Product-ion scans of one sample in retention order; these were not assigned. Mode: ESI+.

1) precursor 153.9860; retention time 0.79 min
136.0141 (100), 94.0287 (41), 113.9660 (38), 72.9383 (36), 116.0509 (33), 136.0375 (30), 136.0615 (30), 110.0545 (22), 135.0299 (21), 114.9935 (18), 113.9583 (14), 128.0570 (10), 140.0611 (10), 114.9718 (10), 135.0538 (8), 115.0036 (8), 112.9663 (8), 136.0459 (7), 133.0099 (7), 72.9858 (7), 110.0340 (6), 137.0429 (6)

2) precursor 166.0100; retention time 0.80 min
148.0389 (100), 150.0552 (99), 149.0462 (39), 151.0601 (18), 109.0542 (13), 122.0590 (11), 73.0262 (9), 128.9510 (6), 124.0528 (6), 94.0675 (5), 128.9431 (4), 152.0489 (4), 139.0665 (4), 152.0679 (4), 96.0569 (3), 110.0619 (3), 130.0331 (3), 129.0106 (3), 115.0464 (3), 130.0097 (2), 96.9613 (2), 97.9482 (2), 124.9560 (2), 123.0620 (2)

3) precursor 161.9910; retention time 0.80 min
144.0446 (100), 134.0612 (15), 116.0499 (15), 145.0463 (14), 148.0400 (6), 106.0633 (3), 89.0407 (2)

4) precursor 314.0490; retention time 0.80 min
136.0617 (100), 156.9797 (66), 231.9715 (36), 276.0020 (34), 299.1661 (25), 275.1800 (19), 279.0591 (18), 253.0079 (17), 254.9217 (17), 186.0075 (17), 102.0925 (16), 137.0679 (16), 230.9722 (16), 275.0348 (15), 256.9910 (14), 276.0199 (13), 275.0139 (13), 97.0316 (13), 164.0631 (13), 224.9449 (12), 263.0087 (12), 277.0082 (12), 164.0368 (12), 235.9675 (11), 250.0755 (11), 250.9200 (11), 257.0373 (10), 137.1136 (10)

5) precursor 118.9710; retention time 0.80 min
91.0551 (100), 102.0159 (63), 95.0689 (47), 92.0238 (42)

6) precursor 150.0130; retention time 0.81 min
122.0605 (100), 106.0668 (54), 123.0657 (49), 134.0593 (33), 112.9682 (21), 136.0219 (19), 94.0635 (18), 148.0367 (18), 109.1033 (17), 104.0520 (15), 106.0316 (13), 135.0359 (12), 67.0511 (11), 124.0769 (11), 79.0587 (10), 80.0579 (10), 135.0248 (9), 110.0331 (6), 132.0158 (6), 136.0386 (6), 109.0538 (6), 111.9696 (5), 131.0036 (5), 81.0326 (5), 107.0388 (5), 95.0712 (5), 105.0365 (5), 108.0464 (5)

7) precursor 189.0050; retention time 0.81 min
156.1389 (100), 150.9775 (92), 148.0243 (89), 102.9960 (68), 150.0749 (58), 172.0147 (48), 132.0480 (47), 106.9952 (44), 174.0563 (39), 150.0234 (36), 158.9382 (36), 173.0168 (36), 116.9786 (36), 164.0871 (33), 109.9438 (32), 130.9913 (32), 157.9993 (32), 150.9663 (31), 155.9997 (30), 155.0303 (29), 163.0843 (29), 132.0391 (28), 154.9637 (28), 138.9097 (26), 160.0457 (24), 161.0745 (21), 150.9572 (21), 168.9157 (20)

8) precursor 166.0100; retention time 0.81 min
148.0406 (100), 150.0557 (80), 149.0458 (21), 122.0590 (6), 96.9609 (6), 94.0634 (5), 138.0571 (3), 151.0583 (3), 149.0311 (3), 109.0553 (3), 149.0582 (3), 120.0451 (3), 92.0491 (2), 96.9998 (2), 124.0479 (2), 151.0682 (2)

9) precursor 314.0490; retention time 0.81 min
156.9811 (100), 138.9723 (51), 136.0619 (37), 97.0304 (36), 299.0944 (29), 275.0076 (29), 269.0774 (27), 184.9156 (23), 253.0687 (23), 231.9660 (23), 227.0076 (21), 265.0297 (17), 281.1387 (16), 242.0353 (16), 232.9748 (14), 230.9605 (13), 299.1440 (13), 238.1809 (13), 198.0599 (13), 214.9216 (12), 270.9992 (12), 153.0042 (11), 170.9902 (11), 230.9896 (11), 184.9967 (11), 192.9287 (11), 144.9594 (10), 239.9822 (10)

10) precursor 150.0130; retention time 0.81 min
94.0669 (100), 122.0593 (65), 111.0369 (34), 136.0418 (14), 123.0615 (11), 135.0365 (10), 94.9588 (10), 106.0656 (10), 137.0883 (9), 122.0311 (8), 134.0594 (8), 135.0243 (6), 132.0858 (6), 78.9968 (6), 108.0820 (6), 119.0383 (5), 92.0508 (5), 69.0643 (5), 134.0669 (5), 103.0608 (4), 107.0342 (4), 70.9574 (4), 68.9854 (4), 134.0035 (3), 120.0837 (3), 148.0433 (3), 77.0376 (3), 110.0111 (3)

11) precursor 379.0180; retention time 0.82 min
161.0036 (100), 215.0146 (67), 261.0176 (51), 133.0079 (44), 243.0071 (39), 179.0114 (23), 114.9976 (17), 169.0105 (13), 216.0172 (12), 202.9275 (8), 244.0152 (8), 162.0027 (8), 78.9965 (4), 166.1858 (4), 293.1332 (4), 187.0240 (4), 262.0248 (4), 322.8866 (4), 269.7921 (4), 342.9979 (4), 243.1382 (3), 246.0380 (3), 299.1779 (3), 261.0469 (3), 290.0589 (3), 361.1489 (3), 154.9938 (3), 317.0986 (3)

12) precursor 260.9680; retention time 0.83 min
133.0030 (100), 204.9532 (96), 160.9582 (79), 204.0161 (51), 224.0063 (47), 243.0862 (41), 157.0100 (38), 224.0214 (37), 146.9681 (31), 222.9605 (29), 205.0280 (29), 160.9734 (24), 143.9656 (24), 214.0291 (24), 246.9456 (23), 198.1355 (23), 204.0296 (22), 221.0410 (20), 218.9904 (20), 156.9776 (19), 202.9144 (19), 240.0474 (18), 173.0143 (18), 143.0069 (17), 143.0194 (16), 222.9285 (16), 223.0166 (16), 180.9663 (16)

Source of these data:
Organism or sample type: Lecanicillium psalliotae
Instrument: Xevo TQ MS
Medium: white rice
Strain: H35
Dataset: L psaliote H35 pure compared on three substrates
